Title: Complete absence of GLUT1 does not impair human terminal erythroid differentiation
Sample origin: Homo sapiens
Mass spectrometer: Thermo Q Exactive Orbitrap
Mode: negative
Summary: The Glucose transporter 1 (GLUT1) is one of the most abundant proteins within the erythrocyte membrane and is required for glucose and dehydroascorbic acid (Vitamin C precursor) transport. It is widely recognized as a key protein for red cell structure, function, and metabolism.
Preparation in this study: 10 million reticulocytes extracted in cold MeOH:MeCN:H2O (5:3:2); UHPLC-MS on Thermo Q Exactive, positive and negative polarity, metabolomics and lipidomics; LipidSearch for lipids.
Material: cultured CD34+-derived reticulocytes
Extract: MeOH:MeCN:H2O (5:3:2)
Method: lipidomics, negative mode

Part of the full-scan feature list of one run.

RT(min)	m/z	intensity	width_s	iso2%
2.30	266.1033	3.2e4	3	-
2.30	220.1463	1.8e4	7	-
2.31	458.3488	1.4e5	2	-
2.31	1093.6136	8.9e4	3	24
2.31	666.3630	6.9e4	3	-
2.31	535.3044	6.4e4	5	-
2.31	524.3356	4.6e4	5	-
2.31	525.3410	2.9e4	2	-
2.31	790.4146	2.5e4	2	-
2.31	236.1049	2.0e4	5	-
2.31	435.2511	1.9e4	4	-
2.31	255.2196	1.9e4	4	-
2.31	316.9789	1.5e4	6	-
2.31	283.0286	1.4e4	4	-
2.31	202.1078	1.4e4	3	-
2.31	299.0442	1.3e4	4	-
2.31	792.4303	1.2e4	3	-
2.32	759.3420	1.6e5	2	-
2.32	347.2591	1.2e5	2	-
2.32	339.2903	9.6e4	4	-
2.32	555.3319	8.2e4	3	-
2.32	629.3693	6.4e4	2	-
2.32	618.3276	4.5e4	2	-
2.32	743.3799	4.3e4	3	-
2.32	225.9262	2.2e4	48	-
2.32	404.2572	2.0e4	9	-
2.32	294.1790	1.4e4	3	-
2.33	363.2213	8.6e4	2	-
2.33	537.3223	6.2e4	3	-
2.33	351.2211	5.6e4	3	-
2.33	734.3892	3.5e4	4	-
2.33	720.4454	2.6e4	2	-
2.33	628.3620	1.8e4	4	-
2.34	221.1542	6.8e4	4	-
2.34	710.4640	5.8e4	2	-
2.34	740.4361	5.1e4	2	-
2.34	712.3684	4.1e4	2	-
2.34	708.4092	3.5e4	3	-
2.34	682.3563	3.1e4	3	-
2.34	237.1129	2.6e4	8	-
2.34	314.0781	1.8e4	2	-
2.34	198.0765	1.5e4	12	-
2.34	747.4330	1.1e5	2	-
2.34	696.3742	8.6e4	3	-
2.34	685.3959	8.3e4	4	-
2.34	386.3276	4.5e4	2	-
2.34	726.3850	3.9e4	3	-
2.34	411.2390	3.2e4	5	-
2.34	447.3119	3.1e4	2	-
2.34	353.3062	1.9e4	4	-
2.35	604.3623	1.6e5	2	-
2.35	321.2107	1.5e5	2	-
2.35	554.2891	1.1e5	2	-
2.35	457.3651	1.1e5	3	-
2.35	523.3431	4.1e4	2	-
2.35	510.3308	2.7e4	5	-
2.35	818.4352	2.4e4	2	-
2.35	888.5608	2.3e4	12	-
2.35	571.3498	1.8e4	2	-
2.35	722.3879	1.5e4	6	-
2.35	203.0291	1.3e4	5	-
2.36	392.2572	3.7e4	12	-
2.36	694.3569	3.4e4	4	-
2.37	710.3888	1.6e5	3	-
2.37	353.2156	1.5e5	3	-
2.37	678.3630	1.2e5	3	-
2.37	251.2015	9.2e4	3	-
2.37	638.3680	8.1e4	5	-
2.37	444.4058	7.6e4	3	-
2.37	729.4219	6.2e4	2	-
2.37	691.4068	6.1e4	3	-
2.37	530.3024	5.8e4	2	-
2.37	484.3639	5.7e4	3	-
2.37	871.5281	4.4e4	2	-
2.37	754.4005	4.1e4	2	-
2.37	661.3464	3.6e4	5	-
2.38	636.3503	1.6e5	4	-
2.38	732.3966	9.0e4	3	-
2.38	301.1661	8.4e4	4	-
2.38	736.4415	6.2e4	3	-
2.38	622.3725	5.9e4	3	-
2.38	481.2986	5.1e4	2	-
2.38	686.4004	4.8e4	5	-
2.38	277.1266	4.5e4	4	-
2.38	513.3065	3.5e4	3	-
2.38	720.4052	3.3e4	7	-
2.38	606.3412	3.3e4	3	-
2.38	626.3311	2.9e4	3	-
2.38	532.3013	1.7e4	4	-
2.38	652.3832	1.5e5	3	-
2.38	771.4439	1.5e5	3	17
2.38	610.3363	1.2e5	3	-
2.38	711.4471	1.1e5	3	-
2.38	636.3882	9.0e4	3	-
2.38	627.3906	7.8e4	4	-
2.38	723.3892	7.8e4	3	-
2.38	803.4374	5.8e4	2	-
2.38	369.3009	5.3e4	4	-
2.38	381.2472	3.0e4	5	-
2.40	479.2832	1.6e5	3	-
2.40	568.3257	1.5e5	3	-
2.40	552.3324	1.2e5	3	-
2.40	502.2942	8.4e4	6	-
2.40	536.2989	7.5e4	3	-
2.40	561.3200	4.9e4	4	-
2.40	738.4199	3.9e4	4	-
2.40	311.2592	3.4e4	21	-
2.40	585.3641	3.2e4	9	-
2.40	277.1444	2.7e4	13	-
2.40	214.1443	1.6e4	5	-
2.41	837.5158	1.3e5	4	-
2.41	301.2171	8.8e4	2	-
2.41	480.2724	7.2e4	2	-
2.41	666.3985	5.0e4	4	-
2.41	706.3937	4.4e4	4	-
2.41	668.3774	4.0e4	3	-
2.41	555.2903	3.9e4	5	-
2.41	540.3416	3.3e4	2	-
2.41	782.3967	2.9e4	5	-
2.41	704.3775	2.5e4	7	-
2.41	139.0058	1.8e4	4	-
2.41	221.0814	1.8e4	8	-
2.41	243.1237	1.4e4	10	-
2.42	506.3246	1.6e5	3	-
2.42	594.3416	1.5e5	3	-
2.42	656.3465	8.6e4	2	-
2.42	680.3782	7.1e4	3	-
2.42	596.3576	4.1e4	2	-
2.42	780.4665	3.2e4	2	-
2.42	404.1608	3.1e4	2	-
2.42	588.3177	2.1e4	2	-
2.43	341.2696	1.2e5	3	-
2.43	609.3798	1.1e5	2	-
2.43	726.4564	1.1e5	3	-
2.43	317.1789	8.6e4	2	-
2.43	743.4396	3.7e4	3	-
2.43	433.3323	2.7e4	3	-
2.43	764.4716	2.1e4	2	-
2.43	1157.1688	1.8e4	4	-
2.43	213.1127	1.7e4	15	-
2.43	202.0288	1.6e4	3	-
2.43	467.2650	1.5e5	2	-
2.43	696.4092	7.8e4	2	-
2.43	766.4023	7.6e4	3	-
2.43	806.4340	7.2e4	2	-
2.43	718.3937	5.3e4	6	-
2.43	443.3015	4.8e4	6	-
2.43	706.4196	4.6e4	2	-
2.43	749.3944	2.8e4	9	-
2.43	620.3567	2.6e4	4	-
2.43	635.3764	2.5e4	4	-
2.43	327.2904	2.4e4	6	-
2.44	653.4066	1.7e5	2	-
2.44	481.3322	1.4e5	3	-
2.44	648.3522	1.2e5	3	-
2.44	633.3204	9.0e4	2	-
2.44	419.2803	8.2e4	3	-
2.44	630.3777	7.4e4	4	-
2.44	680.4138	6.6e4	3	-
2.44	703.4067	6.6e4	2	-
2.44	325.2748	5.4e4	11	-
2.44	221.1542	4.7e4	5	-
2.44	564.3308	3.8e4	5	-
2.44	349.2746	2.8e4	2	-
2.44	692.4136	1.9e4	9	-
2.45	407.3166	1.7e5	3	-
2.45	662.3668	6.7e4	5	-
2.45	725.3879	5.9e4	3	-
2.45	236.1049	2.9e4	3	-
2.46	576.3307	1.2e5	4	-
2.46	664.4196	7.3e4	7	-
2.46	465.3369	6.2e4	3	-
2.46	664.3476	5.2e4	3	-
2.46	240.0583	4.2e4	4	-
2.46	694.3938	3.4e4	3	-
2.46	464.3138	3.1e4	3	-
2.46	265.2172	2.9e4	5	-
2.46	646.3731	1.8e4	3	-
2.47	441.1952	1.0e5	2	-
2.47	1121.6447	9.1e4	3	19
2.47	685.3958	8.3e4	5	-
2.47	624.3885	7.0e4	2	-
2.47	522.2016	6.8e4	2	-
2.47	803.4950	5.4e4	2	-
2.47	466.3280	5.0e4	2	-
2.47	748.3911	4.9e4	6	-
2.47	710.4249	3.9e4	4	-
2.47	493.3529	3.8e4	2	-
2.47	241.0562	2.5e4	9	-
2.47	662.4033	2.3e4	5	-
2.47	215.1283	1.8e4	5	-
2.48	1065.6523	1.2e5	2	-
2.48	597.3432	9.0e4	3	-
2.48	836.4800	8.7e4	3	-
2.48	449.2545	7.9e4	3	-
2.48	437.2674	6.9e4	4	-
2.48	525.3222	5.8e4	3	-
2.48	634.3729	5.0e4	7	-
2.48	789.3530	4.0e4	2	-
2.48	393.2285	3.6e4	3	-
